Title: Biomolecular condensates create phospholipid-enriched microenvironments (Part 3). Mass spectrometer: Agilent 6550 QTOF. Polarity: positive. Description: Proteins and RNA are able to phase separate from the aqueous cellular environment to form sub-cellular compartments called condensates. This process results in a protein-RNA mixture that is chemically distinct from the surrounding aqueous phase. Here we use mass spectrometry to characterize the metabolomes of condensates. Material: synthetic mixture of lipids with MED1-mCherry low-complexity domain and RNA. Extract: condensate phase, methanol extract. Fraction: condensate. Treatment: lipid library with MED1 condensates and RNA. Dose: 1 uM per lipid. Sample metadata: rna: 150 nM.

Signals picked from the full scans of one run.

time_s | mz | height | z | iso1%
36 | 308.117 | 5.1e5 | 1 | 18
36 | 251.237 | 2.9e5 | 1 | 18
36 | 346.010 | 2.8e5 | - | -
36 | 638.101 | 2.6e5 | 1 | 25
36 | 237.221 | 1.6e5 | - | -
36 | 329.096 | 1.2e5 | - | -
36 | 317.056 | 1.1e5 | - | -
36 | 674.462 | 1.0e5 | - | -
36 | 338.342 | 1.0e5 | - | -
36 | 291.266 | 9.3e4 | - | -
36 | 225.149 | 8.8e4 | - | -
36 | 149.023 | 8.6e4 | - | -
36 | 277.252 | 8.5e4 | - | -
36 | 263.236 | 7.5e4 | - | -
36 | 129.066 | 6.4e4 | - | -
36 | 249.221 | 6.0e4 | - | -
36 | 265.253 | 5.6e4 | - | -
36 | 371.316 | 5.5e4 | - | -
36 | 391.284 | 5.4e4 | - | -
37 | 321.130 | 4.8e5 | 1 | 14
37 | 325.201 | 1.9e5 | - | -
37 | 201.102 | 1.6e5 | 1 | 17
37 | 311.186 | 1.6e5 | - | -
37 | 420.332 | 1.5e5 | 1 | 25
37 | 223.206 | 1.2e5 | - | -
37 | 249.108 | 1.1e5 | - | -
37 | 321.315 | 8.4e4 | - | -
37 | 292.114 | 8.0e4 | - | -
37 | 609.146 | 7.8e4 | - | -
38 | 930.192 | 2.8e5 | 1 | 35
38 | 901.237 | 9.9e4 | 1 | 35
38 | 419.088 | 9.8e4 | - | -
38 | 229.097 | 5.1e4 | - | -
40 | 89.070 | 6.0e4 | - | -
42 | 260.166 | 9.4e4 | - | -
42 | 168.102 | 4.9e4 | - | -
43 | 293.100 | 2.3e7 | 1 | 15
45 | 293.175 | 3.1e6 | 1 | 14
45 | 160.060 | 2.4e5 | - | -
45 | 371.075 | 1.4e5 | - | -
45 | 132.066 | 8.0e4 | - | -
47 | 247.093 | 6.4e4 | - | -
48 | 235.093 | 1.9e5 | - | -
49 | 189.087 | 2.4e5 | - | -
49 | 187.072 | 1.3e5 | - | -
49 | 159.077 | 1.1e5 | - | -
49 | 131.082 | 7.2e4 | - | -
52 | 773.587 | 1.3e5 | 1 | 58
53 | 221.117 | 1.6e5 | - | -
54 | 241.216 | 4.8e4 | - | -
55 | 294.206 | 4.7e5 | - | -
55 | 311.199 | 1.9e5 | - | -
55 | 266.212 | 1.1e5 | - | -
55 | 295.205 | 9.4e4 | - | -
58 | 335.011 | 7.8e4 | - | -
60 | 674.463 | 1.2e5 | 1 | 42
61 | 415.212 | 1.0e5 | - | -
61 | 475.298 | 8.8e4 | 1 | 34
61 | 312.212 | 5.1e4 | - | -
62 | 792.629 | 8.6e4 | 1 | 57
62 | 492.323 | 7.0e4 | 1 | 31
65 | 311.186 | 2.0e5 | 1 | 20
65 | 238.144 | 7.9e4 | - | -
65 | 165.054 | 5.7e4 | - | -
66 | 311.197 | 2.2e5 | - | -
66 | 354.229 | 6.8e4 | - | -
66 | 335.331 | 5.9e4 | - | -
67 | 310.202 | 8.9e5 | 1 | 24
67 | 237.113 | 6.1e5 | - | -
67 | 292.191 | 9.6e4 | - | -
67 | 209.117 | 8.8e4 | - | -
67 | 277.181 | 7.5e4 | 1 | 26
67 | 250.987 | 5.6e4 | - | -
67 | 219.138 | 4.9e4 | - | -
68 | 60.044 | 8.3e4 | - | -
69 | 504.325 | 4.6e6 | 1 | 30
69 | 487.298 | 8.7e5 | 1 | 29
69 | 545.351 | 3.9e5 | 1 | 36
69 | 565.275 | 2.7e5 | 1 | 33
69 | 582.301 | 1.1e5 | 1 | 35
69 | 532.355 | 8.6e4 | 1 | 41
72 | 295.184 | 5.5e4 | - | -
73 | 189.087 | 1.2e5 | - | -
73 | 220.170 | 1.1e5 | 1 | 22
73 | 238.116 | 9.5e4 | - | -
73 | 930.191 | 7.6e4 | 1 | 37
73 | 351.227 | 6.7e4 | - | -
73 | 353.233 | 5.3e4 | - | -
73 | 59.059 | 5.2e4 | - | -
73 | 269.247 | 4.9e4 | - | -
73 | 255.195 | 4.8e4 | - | -
74 | 315.081 | 7.2e5 | 1 | 12
74 | 269.211 | 5.0e4 | - | -
74 | 406.234 | 4.9e4 | - | -
76 | 927.427 | 1.6e5 | 1 | 59
77 | 869.375 | 3.1e6 | 1 | 58
77 | 800.625 | 8.2e4 | 1 | 57
77 | 901.346 | 7.0e4 | - | -
77 | 711.345 | 4.8e4 | 1 | 35
78 | 801.553 | 2.1e5 | 1 | 52
78 | 1177.459 | 2.0e5 | 1 | 67
79 | 663.456 | 3.3e6 | 1 | 45
79 | 885.370 | 1.3e6 | 1 | 56
79 | 680.481 | 1.8e5 | 1 | 47
79 | 721.507 | 7.9e4 | 1 | 46
80 | 902.396 | 3.6e5 | 1 | 59
80 | 1344.575 | 5.2e4 | 2 | 190
81 | 654.333 | 1.9e5 | 1 | 40
81 | 637.306 | 8.0e4 | 1 | 37
82 | 518.370 | 1.4e6 | 1 | 29
82 | 473.318 | 1.1e5 | 1 | 41
82 | 576.375 | 6.1e4 | 1 | 29
82 | 381.301 | 6.1e4 | 1 | 25
82 | 487.333 | 5.7e4 | 1 | 29
82 | 441.322 | 5.0e4 | 1 | 40
83 | 579.499 | 6.9e4 | - | -
83 | 458.218 | 6.1e4 | - | -
84 | 502.318 | 9.7e5 | 1 | 31
84 | 485.291 | 9.3e5 | 1 | 29
84 | 392.255 | 3.7e5 | - | -
84 | 543.343 | 1.1e5 | 1 | 39
84 | 337.201 | 5.8e4 | - | -
85 | 452.323 | 9.4e5 | 1 | 23
87 | 393.288 | 1.9e7 | 1 | 27
87 | 376.261 | 8.5e6 | 1 | 21
87 | 751.514 | 1.8e6 | 1 | 44
87 | 768.539 | 4.7e5 | 1 | 46
87 | 434.313 | 2.1e5 | 1 | 24
87 | 773.494 | 1.1e5 | 1 | 47
87 | 421.319 | 6.0e4 | - | -
88 | 338.343 | 3.0e6 | 1 | 20
88 | 226.180 | 7.6e5 | 1 | 16
88 | 244.191 | 2.8e5 | 1 | 17
88 | 675.677 | 2.3e5 | 1 | 51
88 | 398.241 | 1.4e5 | - | -
88 | 209.154 | 1.1e5 | - | -
88 | 198.185 | 8.3e4 | - | -
88 | 191.143 | 5.0e4 | - | -
89 | 399.249 | 1.2e5 | - | -
89 | 310.310 | 6.4e4 | - | -
89 | 267.173 | 5.1e4 | - | -
90 | 354.336 | 1.3e5 | 1 | 24
91 | 415.212 | 6.2e5 | 1 | 26
91 | 352.321 | 3.5e5 | 1 | 24
91 | 432.238 | 2.5e5 | 1 | 27
91 | 311.186 | 1.9e5 | - | -
91 | 387.191 | 1.1e5 | 1 | 22
91 | 473.265 | 7.5e4 | - | -
92 | 336.326 | 3.7e5 | 1 | 24
92 | 350.323 | 1.2e5 | 1 | 24
92 | 333.299 | 6.4e4 | - | -
93 | 294.206 | 3.7e5 | - | -
93 | 448.363 | 1.6e5 | 1 | 28
93 | 266.211 | 1.2e5 | - | -
93 | 370.331 | 1.2e5 | 1 | 28
93 | 368.315 | 1.1e5 | 1 | 26
93 | 422.383 | 7.8e4 | 1 | 30
93 | 225.195 | 7.8e4 | - | -
93 | 277.180 | 6.4e4 | - | -
93 | 366.300 | 5.3e4 | - | -
94 | 394.352 | 5.6e5 | 1 | 21
94 | 377.326 | 2.0e5 | 1 | 22
94 | 372.346 | 6.5e4 | 1 | 22
94 | 508.457 | 5.4e4 | - | -
94 | 329.196 | 5.3e4 | 1 | 23
95 | 492.389 | 1.8e5 | 1 | 29
95 | 458.348 | 9.2e4 | 1 | 28
95 | 380.337 | 8.1e4 | 1 | 27
95 | 256.226 | 5.6e4 | - | -
96 | 466.410 | 2.3e5 | 1 | 29
97 | 228.196 | 1.2e6 | 1 | 14
97 | 438.379 | 1.2e6 | 1 | 24
97 | 536.415 | 1.2e5 | 1 | 33
97 | 420.332 | 1.2e5 | - | -
97 | 452.394 | 9.3e4 | - | -
97 | 211.169 | 6.4e4 | - | -
97 | 193.158 | 6.1e4 | - | -
97 | 386.326 | 5.7e4 | - | -
98 | 293.174 | 1.0e6 | 1 | 16
98 | 310.201 | 5.5e5 | 1 | 20
98 | 237.112 | 3.2e5 | 1 | 16
98 | 279.092 | 2.7e5 | 1 | 21
98 | 552.483 | 1.0e5 | 1 | 31
98 | 214.180 | 9.9e4 | - | -
98 | 471.378 | 6.0e4 | - | -
99 | 510.436 | 3.0e5 | 1 | 29
99 | 424.363 | 2.3e5 | 1 | 27
99 | 502.373 | 1.6e5 | 1 | 31
99 | 308.205 | 1.1e5 | 1 | 25
99 | 524.451 | 5.5e4 | - | -
99 | 260.165 | 5.1e4 | - | -
100 | 482.406 | 1.3e6 | 1 | 26
100 | 181.025 | 1.1e6 | - | -
100 | 198.052 | 3.4e5 | - | -
100 | 239.079 | 1.3e5 | - | -
100 | 496.421 | 1.3e5 | - | -
100 | 59.059 | 1.1e5 | - | -
100 | 488.358 | 6.2e4 | - | -
101 | 468.389 | 2.7e5 | - | -
101 | 554.462 | 2.5e5 | 1 | 33
